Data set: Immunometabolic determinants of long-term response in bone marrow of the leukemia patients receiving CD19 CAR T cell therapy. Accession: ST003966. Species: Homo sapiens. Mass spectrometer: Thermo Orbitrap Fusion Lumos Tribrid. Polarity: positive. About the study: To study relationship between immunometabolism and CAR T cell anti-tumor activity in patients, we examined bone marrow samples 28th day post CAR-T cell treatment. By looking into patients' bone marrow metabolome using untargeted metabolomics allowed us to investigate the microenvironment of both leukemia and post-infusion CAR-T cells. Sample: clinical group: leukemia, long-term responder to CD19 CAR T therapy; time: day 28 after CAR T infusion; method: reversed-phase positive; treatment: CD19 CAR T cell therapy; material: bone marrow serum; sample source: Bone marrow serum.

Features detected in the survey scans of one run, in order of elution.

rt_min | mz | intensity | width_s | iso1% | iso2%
0.98 | 1116.446 | 1.4e6 | 3 | - | -
0.98 | 1269.425 | 1.4e6 | 3 | - | -
0.98 | 1156.112 | 1.4e6 | 4 | - | -
0.98 | 934.812 | 1.4e6 | 2 | - | -
0.98 | 1071.455 | 1.3e6 | 4 | - | -
0.98 | 1030.787 | 1.3e6 | 4 | - | -
0.98 | 1320.075 | 1.2e6 | 3 | - | -
0.98 | 1274.750 | 1.2e6 | 3 | - | -
0.98 | 753.333 | 1.1e6 | 3 | 126 | -
0.98 | 1255.250 | 1.1e6 | 4 | - | -
0.98 | 1020.472 | 1.1e6 | 2 | - | -
0.98 | 779.899 | 1.1e6 | 4 | - | -
0.98 | 135.003 | 1.0e6 | 8 | - | -
0.98 | 745.906 | 1.0e6 | 4 | - | -
0.98 | 881.878 | 1.0e6 | 3 | - | -
0.98 | 201.073 | 1.0e6 | 10 | - | -
0.98 | 828.888 | 9.2e5 | 4 | - | -
0.98 | 1031.121 | 9.1e5 | 3 | - | -
0.98 | 1269.758 | 9.1e5 | 4 | - | -
0.98 | 980.802 | 8.7e5 | 3 | - | -
0.98 | 689.864 | 8.7e5 | 5 | - | -
0.98 | 1349.243 | 8.2e5 | 3 | - | -
0.98 | 1255.748 | 8.2e5 | 4 | - | -
0.98 | 108.312 | 8.0e5 | 3 | - | -
0.98 | 658.920 | 7.7e5 | 6 | - | -
0.98 | 1450.723 | 7.7e5 | 3 | - | -
0.98 | 723.857 | 7.3e5 | 6 | - | -
0.99 | 191.077 | 6.6e6 | 7 | - | -
0.99 | 873.333 | 6.2e6 | 4 | 57 | -
0.99 | 169.095 | 6.1e6 | 5 | - | -
0.99 | 1050.787 | 6.1e6 | 4 | 26 | -
0.99 | 1246.761 | 5.7e6 | 4 | - | -
0.99 | 1084.780 | 5.4e6 | 4 | - | -
0.99 | 752.831 | 5.2e6 | 4 | 27 | -
0.99 | 684.844 | 5.2e6 | 3 | - | -
0.99 | 820.819 | 4.9e6 | 4 | 22 | -
0.99 | 1212.767 | 4.8e6 | 4 | 22 | -
0.99 | 1058.773 | 4.5e6 | 3 | - | -
0.99 | 1118.774 | 4.4e6 | 3 | - | -
0.99 | 813.333 | 4.4e6 | 4 | - | -
